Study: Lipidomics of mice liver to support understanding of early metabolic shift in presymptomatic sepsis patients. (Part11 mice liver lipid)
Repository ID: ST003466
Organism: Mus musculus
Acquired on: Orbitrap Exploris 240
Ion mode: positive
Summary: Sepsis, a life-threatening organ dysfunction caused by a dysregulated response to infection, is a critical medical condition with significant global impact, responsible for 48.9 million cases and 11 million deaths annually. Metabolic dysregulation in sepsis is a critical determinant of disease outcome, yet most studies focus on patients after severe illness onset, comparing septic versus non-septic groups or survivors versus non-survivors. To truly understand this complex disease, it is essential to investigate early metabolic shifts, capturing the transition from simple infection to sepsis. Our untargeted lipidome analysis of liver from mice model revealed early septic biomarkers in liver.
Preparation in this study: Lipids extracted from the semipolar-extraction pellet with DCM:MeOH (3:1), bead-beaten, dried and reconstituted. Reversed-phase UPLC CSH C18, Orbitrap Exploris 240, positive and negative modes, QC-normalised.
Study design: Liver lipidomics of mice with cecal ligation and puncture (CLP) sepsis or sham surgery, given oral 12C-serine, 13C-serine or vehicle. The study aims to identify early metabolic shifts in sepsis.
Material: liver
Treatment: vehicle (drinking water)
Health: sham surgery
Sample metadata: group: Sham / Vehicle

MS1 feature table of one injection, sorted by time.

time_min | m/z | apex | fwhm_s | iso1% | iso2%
13.65 | 569.514 | 3.7e5 | 3 | - | -
13.65 | 1175.974 | 3.7e5 | 3 | - | -
13.65 | 660.488 | 3.6e5 | 3 | - | -
13.65 | 653.467 | 2.8e5 | 3 | - | -
13.66 | 1191.316 | 1.4e6 | 3 | - | -
13.66 | 1190.315 | 1.1e6 | 4 | - | -
13.67 | 1186.018 | 1.8e6 | 3 | 76 | 31
13.67 | 681.484 | 9.2e5 | 61 | - | -
13.67 | 684.239 | 7.9e5 | 3 | 50 | 51
13.67 | 1132.274 | 6.4e5 | 3 | 92 | -
13.67 | 842.664 | 5.9e5 | 7 | 47 | -
13.67 | 830.644 | 4.1e5 | 3 | 56 | -
13.67 | 651.532 | 2.7e5 | 3 | - | -
13.69 | 742.281 | 9.7e5 | 4 | 74 | 53
13.70 | 1387.193 | 7.6e5 | 6 | 125 | 95
13.70 | 782.606 | 5.2e5 | 4 | 54 | -
13.70 | 1386.192 | 5.1e5 | 6 | - | -
13.70 | 1442.257 | 5.1e5 | 5 | 112 | -
13.70 | 756.591 | 2.3e5 | 3 | 72 | -
13.71 | 680.480 | 2.0e6 | 51 | - | -
13.71 | 577.518 | 1.5e6 | 3 | 34 | 10
13.71 | 595.530 | 9.4e5 | 4 | 37 | -
13.71 | 668.615 | 8.4e5 | 5 | 44 | -
13.71 | 313.274 | 7.0e5 | 7 | - | -
13.71 | 679.481 | 3.9e5 | 4 | - | -
13.72 | 1262.050 | 1.8e6 | 3 | 89 | -
13.72 | 645.543 | 9.2e5 | 3 | 36 | -
13.72 | 718.634 | 8.3e5 | 3 | 61 | -
13.72 | 341.305 | 6.0e5 | 3 | - | -
13.72 | 747.468 | 2.8e5 | 4 | - | -
13.72 | 613.461 | 2.6e5 | 4 | - | -
13.72 | 675.470 | 2.6e5 | 4 | - | -
13.72 | 686.551 | 2.4e5 | 3 | - | -
13.72 | 267.211 | 2.2e5 | 4 | - | -
13.72 | 533.280 | 1.7e5 | 14 | - | -
13.73 | 688.585 | 1.5e6 | 3 | 47 | -
13.73 | 950.322 | 7.5e5 | 3 | 83 | -
13.73 | 523.451 | 6.9e5 | 5 | 52 | -
13.73 | 674.608 | 5.2e5 | 6 | 62 | -
13.73 | 1312.065 | 5.0e5 | 3 | 107 | 36
13.73 | 892.679 | 4.6e5 | 4 | 36 | -
13.73 | 735.513 | 3.5e5 | 3 | - | -
13.73 | 729.498 | 3.2e5 | 4 | - | -
13.73 | 542.465 | 2.5e5 | 3 | - | -
13.73 | 660.592 | 2.4e5 | 5 | - | -
13.73 | 470.368 | 2.1e5 | 14 | - | -
13.73 | 331.248 | 1.8e5 | 15 | - | -
13.74 | 693.568 | 1.2e6 | 4 | 66 | -
13.74 | 1297.145 | 1.1e6 | 3 | 97 | 75
13.74 | 1352.206 | 9.2e5 | 4 | 131 | -
13.74 | 1288.065 | 8.1e5 | 3 | 65 | -
13.74 | 1296.143 | 7.5e5 | 4 | - | -
13.74 | 1238.049 | 6.7e5 | 3 | 101 | 44
13.74 | 710.517 | 4.7e5 | 9 | - | -
13.74 | 541.462 | 4.0e5 | 6 | - | -
13.74 | 1324.173 | 3.4e5 | 3 | 110 | -
13.74 | 653.572 | 1.9e5 | 3 | - | -
13.74 | 1340.187 | 1.9e5 | 3 | 105 | -
13.74 | 698.592 | 1.8e5 | 11 | - | -
13.75 | 980.332 | 1.2e6 | 4 | 95 | 97
13.75 | 623.501 | 8.0e5 | 6 | 46 | -
13.75 | 339.289 | 7.4e5 | 7 | 27 | -
13.75 | 866.664 | 5.2e5 | 5 | 51 | -
13.75 | 694.634 | 5.1e5 | 4 | 53 | -
13.75 | 706.496 | 3.7e5 | 7 | 47 | -
13.75 | 662.500 | 3.3e5 | 5 | - | -
13.75 | 484.384 | 2.3e5 | 9 | - | -
13.75 | 908.273 | 2.2e5 | 7 | 71 | 68
13.75 | 1446.159 | 2.2e5 | 5 | 109 | -
13.75 | 258.098 | 2.1e5 | 16 | - | -
13.75 | 728.497 | 2.0e5 | 14 | - | -
13.76 | 680.619 | 1.7e6 | 4 | 61 | 11
13.76 | 952.301 | 1.3e6 | 3 | 82 | 67
13.76 | 1264.060 | 9.3e5 | 5 | 83 | 35
13.76 | 603.534 | 8.2e5 | 4 | 43 | -
13.76 | 621.546 | 4.5e5 | 4 | 53 | -
13.76 | 889.233 | 4.5e5 | 3 | 90 | 72
13.76 | 711.515 | 4.1e5 | 5 | - | -
13.76 | 929.219 | 3.6e5 | 3 | 73 | 85
13.76 | 705.497 | 3.3e5 | 3 | - | -
13.76 | 945.200 | 3.2e5 | 3 | 77 | 76
13.76 | 665.496 | 1.8e5 | 11 | - | -
13.77 | 1241.177 | 8.6e5 | 8 | - | -
13.77 | 1243.174 | 1.9e5 | 3 | - | -
13.77 | 773.484 | 1.8e5 | 7 | - | -
13.78 | 746.327 | 5.1e5 | 3 | - | -
13.80 | 758.606 | 3.1e5 | 4 | - | -
13.80 | 1114.315 | 1.8e5 | 3 | 103 | -
13.80 | 687.445 | 1.8e5 | 9 | - | -
13.81 | 693.687 | 1.8e6 | 4 | 48 | 14
13.81 | 602.587 | 1.6e6 | 4 | 43 | -
13.81 | 774.602 | 6.4e5 | 4 | 43 | -
13.81 | 658.553 | 6.3e5 | 4 | 41 | -
13.81 | 1059.257 | 5.2e5 | 6 | 97 | 66
13.81 | 1058.256 | 4.8e5 | 6 | - | -
13.81 | 868.682 | 3.4e5 | 4 | 43 | -
13.81 | 653.656 | 2.6e5 | 3 | - | -
13.81 | 715.674 | 1.8e5 | 3 | - | -
13.82 | 576.572 | 1.5e6 | 4 | 45 | -
13.82 | 667.671 | 1.3e6 | 4 | 42 | 10
13.82 | 632.538 | 4.4e5 | 4 | 42 | -
13.82 | 679.672 | 3.2e5 | 5 | 40 | -
13.82 | 566.549 | 2.5e5 | 3 | - | -
13.83 | 832.663 | 1.9e6 | 4 | 49 | 16
13.83 | 1086.160 | 7.1e5 | 3 | 101 | 108
13.83 | 1204.239 | 5.5e5 | 5 | 100 | 79
13.83 | 639.638 | 2.9e5 | 4 | - | -
13.83 | 728.581 | 2.9e5 | 3 | - | -
13.83 | 1218.253 | 2.6e5 | 5 | - | -
13.83 | 733.539 | 2.3e5 | 4 | - | -
13.83 | 556.442 | 2.1e5 | 16 | - | -
13.83 | 1116.320 | 2.0e5 | 7 | - | -
13.83 | 432.280 | 1.8e5 | 15 | - | -
13.83 | 686.202 | 1.7e5 | 15 | - | -
13.84 | 1232.272 | 2.0e6 | 5 | 102 | -
13.84 | 810.682 | 1.9e6 | 4 | 53 | 20
13.84 | 1074.287 | 1.6e6 | 4 | 102 | 102
13.84 | 1264.205 | 9.3e5 | 4 | 113 | 105
13.84 | 842.663 | 6.4e5 | 5 | 74 | -
13.84 | 681.623 | 6.3e5 | 3 | - | -
13.84 | 1078.285 | 5.9e5 | 3 | - | -
13.84 | 1278.221 | 5.0e5 | 5 | 127 | -
13.84 | 816.702 | 4.9e5 | 5 | 25 | -
13.84 | 1242.174 | 4.7e5 | 7 | - | -
13.84 | 1258.107 | 3.5e5 | 3 | 85 | 84
13.84 | 1219.255 | 3.3e5 | 5 | 111 | 62
13.84 | 1142.222 | 2.8e5 | 3 | 94 | -
13.84 | 1257.107 | 2.5e5 | 4 | - | -
13.84 | 792.670 | 2.2e5 | 3 | - | -
13.84 | 625.237 | 2.1e5 | 15 | - | -
13.84 | 1263.112 | 2.1e5 | 7 | - | -
13.84 | 848.636 | 1.8e5 | 3 | - | -
13.84 | 1323.323 | 1.8e5 | 5 | 77 | 87
13.85 | 341.305 | 2.8e5 | 3 | - | -
13.86 | 806.648 | 2.0e6 | 4 | 60 | 17
13.86 | 784.666 | 2.0e6 | 4 | 54 | 15
13.86 | 685.517 | 1.6e6 | 4 | 40 | 16
13.86 | 692.619 | 8.1e5 | 4 | 48 | -
13.86 | 706.635 | 5.1e5 | 4 | 49 | -
13.86 | 789.684 | 4.7e5 | 5 | 47 | -
13.86 | 1445.382 | 4.5e5 | 3 | 106 | 89
13.86 | 950.801 | 4.2e5 | 5 | 46 | -
13.86 | 955.758 | 2.8e5 | 4 | 63 | -
13.86 | 978.833 | 2.7e5 | 4 | 32 | -
13.86 | 1268.268 | 2.5e5 | 3 | 71 | 61
13.86 | 766.656 | 2.1e5 | 3 | - | -
13.86 | 628.552 | 2.0e5 | 7 | - | -
13.86 | 226.951 | 2.0e5 | 16 | - | -
13.86 | 629.553 | 1.9e5 | 3 | - | -
13.86 | 1286.272 | 1.9e5 | 14 | - | -
13.86 | 923.775 | 1.9e5 | 6 | - | -
13.86 | 822.621 | 1.8e5 | 4 | - | -
13.87 | 1084.254 | 7.7e5 | 3 | 56 | 26
13.87 | 1082.254 | 6.1e5 | 3 | 104 | -
13.87 | 1054.222 | 3.2e5 | 3 | 64 | 79
13.87 | 1444.381 | 3.1e5 | 3 | - | -
13.88 | 699.256 | 7.5e5 | 6 | 72 | 35
13.88 | 691.672 | 3.2e5 | 3 | - | -
13.88 | 1386.290 | 2.0e5 | 3 | 68 | -
13.88 | 569.433 | 1.8e5 | 7 | - | -
13.89 | 684.569 | 1.6e6 | 4 | 48 | -
13.89 | 698.255 | 1.0e6 | 5 | - | -
13.89 | 705.687 | 9.1e5 | 4 | 52 | -
13.90 | 693.687 | 1.6e6 | 4 | 55 | -
13.90 | 827.700 | 7.1e5 | 5 | - | -
13.90 | 658.553 | 6.8e5 | 5 | - | -
13.92 | 602.587 | 1.2e6 | 5 | 47 | -
13.92 | 765.577 | 4.3e5 | 22 | - | -
13.92 | 388.254 | 2.3e5 | 28 | - | -
13.93 | 722.528 | 1.5e6 | 66 | - | -
13.93 | 1130.348 | 1.4e6 | 4 | 85 | 87
13.93 | 1222.530 | 1.3e6 | 3 | - | -
13.93 | 1247.357 | 1.0e6 | 3 | - | -
13.93 | 1241.273 | 1.0e6 | 3 | 115 | -
13.93 | 1221.492 | 9.3e5 | 3 | - | -
13.93 | 1221.198 | 9.2e5 | 3 | 149 | -
13.93 | 299.062 | 6.7e5 | 4 | - | -
13.93 | 359.029 | 5.6e5 | 5 | - | -
13.93 | 1103.317 | 5.5e5 | 6 | - | -
13.93 | 285.010 | 5.3e5 | 3 | - | -
13.93 | 1311.196 | 4.8e5 | 5 | 114 | -
13.93 | 1176.295 | 4.3e5 | 3 | 87 | -
13.93 | 227.449 | 3.5e5 | 5 | - | -
13.93 | 739.552 | 3.3e5 | 34 | - | -
13.93 | 274.274 | 3.2e5 | 4 | - | -
13.93 | 702.413 | 3.1e5 | 20 | - | -
13.93 | 756.634 | 2.9e5 | 8 | - | -
13.93 | 350.892 | 2.9e5 | 14 | - | -
13.93 | 710.394 | 2.5e5 | 9 | - | -
13.94 | 823.666 | 1.8e6 | 5 | 49 | 16
13.94 | 1191.316 | 1.8e6 | 3 | 75 | 51
13.94 | 1261.372 | 1.3e6 | 5 | - | -
13.94 | 203.086 | 1.2e6 | 4 | - | -
13.94 | 1117.245 | 9.4e5 | 3 | 87 | 62
13.94 | 1186.304 | 7.3e5 | 3 | 85 | 95
13.94 | 1116.244 | 6.9e5 | 4 | - | -
13.94 | 1173.305 | 5.8e5 | 3 | 72 | -
13.94 | 1134.346 | 5.0e5 | 5 | - | -
13.94 | 1162.283 | 3.8e5 | 5 | 92 | -
13.94 | 371.101 | 3.6e5 | 24 | - | -
13.94 | 715.674 | 3.4e5 | 4 | - | -
13.94 | 220.935 | 2.9e5 | 22 | - | -
13.94 | 626.235 | 2.5e5 | 26 | - | -
13.94 | 658.511 | 2.2e5 | 9 | - | -
13.94 | 778.916 | 2.2e5 | 12 | - | -
13.94 | 514.395 | 2.0e5 | 31 | - | -
13.95 | 1190.313 | 1.3e6 | 4 | - | -
13.95 | 1135.254 | 1.2e6 | 4 | 96 | 58
13.95 | 1134.254 | 9.9e5 | 5 | - | -
13.95 | 1164.284 | 5.4e5 | 5 | - | -
13.95 | 891.652 | 5.3e5 | 5 | - | -
13.95 | 355.070 | 4.6e5 | 4 | - | -
13.95 | 1141.207 | 3.3e5 | 3 | - | -
13.95 | 528.411 | 2.6e5 | 7 | - | -
13.95 | 558.422 | 2.6e5 | 7 | - | -
13.95 | 426.343 | 2.2e5 | 9 | - | -
13.96 | 1382.290 | 5.0e5 | 9 | 125 | -
13.96 | 724.535 | 3.8e5 | 9 | - | -
13.96 | 1241.175 | 3.8e5 | 3 | 49 | -
13.96 | 523.446 | 3.2e5 | 3 | - | -
13.96 | 625.237 | 2.4e5 | 28 | - | -
13.96 | 937.305 | 2.0e5 | 3 | - | -
13.96 | 285.221 | 1.9e5 | 4 | - | -
13.97 | 1238.176 | 1.4e6 | 4 | 76 | -
13.97 | 1069.368 | 1.2e6 | 3 | 83 | 44
13.97 | 685.436 | 1.1e6 | 29 | 50 | -
13.97 | 1068.365 | 1.1e6 | 4 | - | -
13.97 | 1326.227 | 1.1e6 | 9 | 120 | -
13.97 | 564.644 | 7.7e5 | 3 | - | -
13.97 | 818.226 | 6.6e5 | 3 | 70 | 60
13.97 | 828.649 | 5.6e5 | 3 | 71 | -
13.97 | 522.443 | 4.9e5 | 5 | - | -
13.97 | 833.606 | 4.7e5 | 4 | 81 | -
13.97 | 1296.234 | 4.1e5 | 3 | - | -
13.97 | 1084.371 | 4.0e5 | 3 | 78 | -
13.97 | 1067.348 | 3.3e5 | 3 | - | -
13.97 | 963.251 | 2.2e5 | 3 | - | -
13.98 | 1082.372 | 6.7e5 | 3 | - | -
13.98 | 1112.339 | 5.4e5 | 3 | 106 | -
13.98 | 685.516 | 4.4e5 | 3 | - | -
13.98 | 1081.361 | 3.7e5 | 3 | - | -
13.98 | 1391.190 | 3.2e5 | 5 | - | -
13.98 | 610.184 | 2.7e5 | 14 | - | -
13.98 | 740.221 | 1.9e5 | 7 | - | -
13.98 | 686.203 | 1.8e5 | 13 | - | -
13.99 | 669.543 | 8.5e5 | 4 | 41 | -
13.99 | 1114.341 | 6.5e5 | 3 | 90 | 58
13.99 | 665.591 | 3.8e5 | 4 | - | -
13.99 | 1446.256 | 2.5e5 | 4 | - | -
14.00 | 860.326 | 1.7e6 | 4 | 75 | 63
14.00 | 626.572 | 2.2e5 | 5 | - | -
14.01 | 776.653 | 5.0e5 | 5 | 41 | -
14.01 | 1140.734 | 4.7e5 | 3 | 93 | -
14.01 | 631.527 | 4.4e5 | 4 | 28 | -
14.01 | 1067.644 | 2.5e5 | 3 | 73 | -
14.01 | 704.583 | 1.7e5 | 3 | - | -
14.03 | 1205.240 | 9.9e5 | 4 | 91 | 54
14.03 | 1204.239 | 8.0e5 | 4 | - | -
14.03 | 1218.253 | 5.5e5 | 5 | 111 | -
14.03 | 1102.318 | 4.2e5 | 5 | - | -
14.03 | 1104.317 | 3.9e5 | 5 | 60 | -
14.03 | 1097.217 | 3.5e5 | 4 | 44 | 38
14.03 | 681.542 | 2.9e5 | 3 | 60 | -
14.03 | 1095.217 | 2.7e5 | 5 | 97 | -
14.03 | 676.588 | 2.6e5 | 3 | 44 | -
14.03 | 1198.138 | 2.1e5 | 5 | 91 | -
14.03 | 622.614 | 2.0e5 | 3 | - | -
14.03 | 615.580 | 1.7e5 | 5 | - | -
14.04 | 1074.287 | 1.7e6 | 5 | 99 | 98
14.04 | 1131.350 | 1.1e6 | 5 | 92 | 65
14.04 | 1130.349 | 9.8e5 | 5 | - | -
14.04 | 593.598 | 6.6e5 | 5 | 43 | -
14.04 | 666.687 | 5.4e5 | 5 | 52 | -
14.04 | 701.409 | 5.3e5 | 28 | - | -
14.04 | 1081.237 | 3.3e5 | 4 | 65 | 38
14.04 | 803.669 | 3.3e5 | 5 | 36 | -
14.04 | 1080.235 | 2.7e5 | 3 | - | -
14.04 | 1079.239 | 2.3e5 | 3 | - | -
14.05 | 657.544 | 3.0e5 | 4 | 42 | -
14.05 | 828.685 | 2.0e5 | 7 | 52 | -
14.06 | 967.226 | 2.3e5 | 5 | 83 | 44
14.06 | 652.588 | 2.2e5 | 5 | 48 | -
14.06 | 742.595 | 2.0e5 | 3 | - | -
14.07 | 587.423 | 2.8e5 | 4 | 44 | -
14.08 | 269.226 | 2.0e6 | 5 | 23 | -
14.09 | 548.459 | 6.1e5 | 5 | 43 | -
14.09 | 666.640 | 3.8e5 | 5 | 51 | -
14.09 | 688.622 | 2.5e5 | 5 | 51 | -
14.10 | 1172.305 | 1.6e6 | 4 | 115 | -
14.10 | 707.702 | 1.4e6 | 4 | 48 | 16
14.10 | 616.603 | 1.3e6 | 4 | 42 | -
14.10 | 1144.271 | 1.0e6 | 3 | 82 | 83
14.10 | 672.568 | 6.1e5 | 4 | 61 | -
14.10 | 1191.315 | 3.3e5 | 5 | 107 | 86
14.10 | 706.496 | 2.5e5 | 7 | - | -
14.10 | 1143.263 | 2.5e5 | 3 | - | -
14.10 | 852.684 | 2.1e5 | 6 | 64 | -
14.11 | 1158.284 | 4.3e5 | 4 | 101 | 84
14.11 | 1162.286 | 3.5e5 | 5 | 76 | 59
14.11 | 1190.311 | 2.7e5 | 5 | - | -
14.11 | 648.629 | 2.6e5 | 5 | 47 | -
14.11 | 693.688 | 2.4e5 | 4 | - | -
14.12 | 608.598 | 1.7e6 | 4 | 48 | -
14.12 | 630.580 | 1.5e6 | 4 | 56 | 14
14.12 | 590.587 | 6.2e5 | 4 | 50 | -
14.12 | 681.687 | 6.1e5 | 4 | 47 | -
14.12 | 1207.301 | 5.7e5 | 3 | 109 | 85
14.12 | 1206.303 | 3.7e5 | 3 | - | -
14.12 | 1137.252 | 2.7e5 | 5 | - | -
14.12 | 1024.339 | 2.5e5 | 3 | 78 | 84
14.12 | 1262.356 | 2.5e5 | 3 | 91 | 106
14.12 | 646.553 | 2.2e5 | 4 | - | -
14.12 | 1357.253 | 2.0e5 | 5 | - | -
14.12 | 1141.208 | 1.8e5 | 3 | 45 | -
14.12 | 1354.253 | 1.8e5 | 5 | 113 | -
14.13 | 820.663 | 4.7e5 | 3 | 52 | -
14.13 | 798.681 | 4.3e5 | 5 | 61 | -
14.13 | 569.433 | 3.3e5 | 17 | - | -
14.15 | 680.582 | 3.4e5 | 3 | - | -
14.15 | 657.544 | 3.2e5 | 4 | - | -
14.15 | 1202.226 | 2.1e5 | 4 | 120 | -
14.15 | 1387.287 | 1.9e5 | 7 | - | -
14.15 | 685.539 | 1.8e5 | 3 | - | -
14.15 | 695.559 | 1.8e5 | 3 | - | -
14.16 | 1232.272 | 1.8e6 | 4 | 123 | -
14.16 | 1226.302 | 4.8e5 | 8 | 75 | 41
14.16 | 1224.306 | 3.6e5 | 7 | 104 | -
14.16 | 1322.320 | 3.0e5 | 6 | 120 | 108
14.16 | 1207.229 | 3.0e5 | 3 | - | -
14.16 | 1326.321 | 2.3e5 | 5 | 38 | -
14.17 | 889.304 | 3.2e5 | 3 | 80 | -
14.17 | 1282.364 | 2.8e5 | 9 | - | -
14.18 | 1271.259 | 3.1e5 | 4 | - | -
14.19 | 816.300 | 8.4e5 | 4 | 75 | 66
14.19 | 721.595 | 3.8e5 | 4 | - | -
14.19 | 537.536 | 2.4e5 | 20 | - | -
14.19 | 282.905 | 2.0e5 | 37 | - | -
14.20 | 656.594 | 2.1e6 | 4 | 43 | -
14.20 | 744.593 | 1.2e6 | 5 | 57 | -
14.20 | 1296.564 | 9.5e5 | 3 | - | -
14.20 | 1140.732 | 9.2e5 | 3 | 71 | 25
14.20 | 749.548 | 8.0e5 | 5 | - | -
14.20 | 765.522 | 7.7e5 | 4 | 58 | -
14.20 | 1295.163 | 7.6e5 | 4 | 128 | -
14.20 | 1315.293 | 7.3e5 | 4 | - | -
14.20 | 1321.377 | 7.1e5 | 4 | - | -
14.20 | 1294.565 | 6.9e5 | 3 | - | -
14.20 | 707.703 | 6.8e5 | 4 | - | -
14.20 | 1296.201 | 6.7e5 | 3 | - | -
14.20 | 616.604 | 5.8e5 | 4 | 48 | -
14.20 | 1260.327 | 4.6e5 | 4 | 123 | -
14.20 | 1067.644 | 4.5e5 | 4 | 100 | -
14.20 | 338.342 | 2.8e5 | 5 | - | -
14.20 | 470.368 | 2.4e5 | 12 | - | -
14.20 | 272.945 | 1.9e5 | 5 | - | -
14.20 | 720.874 | 1.8e5 | 10 | - | -
14.21 | 1316.294 | 1.1e6 | 4 | 93 | 82
14.21 | 1335.391 | 1.0e6 | 5 | - | -
14.21 | 750.557 | 7.2e5 | 7 | - | -
14.21 | 299.062 | 3.9e5 | 3 | - | -
14.21 | 1280.364 | 3.8e5 | 7 | 119 | -
14.21 | 355.070 | 3.4e5 | 3 | - | -
14.21 | 359.029 | 3.3e5 | 3 | - | -
14.21 | 694.520 | 3.3e5 | 6 | - | -
14.21 | 258.098 | 3.2e5 | 8 | - | -
14.21 | 445.120 | 2.8e5 | 5 | - | -
14.21 | 892.542 | 2.7e5 | 9 | - | -
14.21 | 1283.363 | 2.6e5 | 9 | - | -
14.21 | 745.549 | 2.5e5 | 7 | - | -
14.21 | 496.421 | 2.4e5 | 9 | - | -
14.21 | 748.543 | 2.4e5 | 9 | - | -
14.21 | 759.903 | 2.4e5 | 8 | - | -
14.21 | 772.621 | 2.2e5 | 3 | - | -
14.21 | 227.451 | 2.2e5 | 7 | - | -
14.21 | 840.126 | 1.8e5 | 9 | - | -
14.21 | 636.476 | 1.7e5 | 10 | - | -
14.22 | 203.086 | 6.0e5 | 5 | - | -
14.22 | 905.669 | 5.3e5 | 5 | 56 | -
14.22 | 899.650 | 3.4e5 | 6 | 78 | -
14.22 | 716.522 | 2.2e5 | 7 | - | -
14.22 | 327.201 | 1.8e5 | 13 | - | -
14.22 | 973.656 | 1.8e5 | 6 | - | -
14.23 | 704.508 | 3.1e5 | 4 | - | -
14.23 | 784.573 | 2.7e5 | 5 | - | -
14.24 | 687.514 | 1.1e6 | 4 | 49 | -
14.24 | 341.305 | 4.7e5 | 5 | - | -
14.24 | 817.471 | 2.6e5 | 3 | - | -
14.24 | 610.625 | 2.2e5 | 21 | - | -
14.24 | 718.599 | 1.8e5 | 3 | - | -
14.25 | 642.603 | 2.0e6 | 4 | 41 | -
14.25 | 597.546 | 6.5e5 | 4 | 35 | -
14.25 | 313.274 | 6.0e5 | 3 | - | -
14.25 | 681.498 | 5.5e5 | 3 | 40 | -
14.25 | 1232.039 | 5.1e5 | 3 | 84 | -
14.25 | 670.636 | 4.8e5 | 3 | 57 | -
14.25 | 749.485 | 4.3e5 | 4 | 44 | -
14.25 | 677.486 | 3.5e5 | 3 | - | -
14.25 | 755.501 | 3.0e5 | 3 | - | -
14.25 | 269.226 | 2.8e5 | 7 | - | -
14.25 | 810.602 | 1.9e5 | 7 | 53 | -
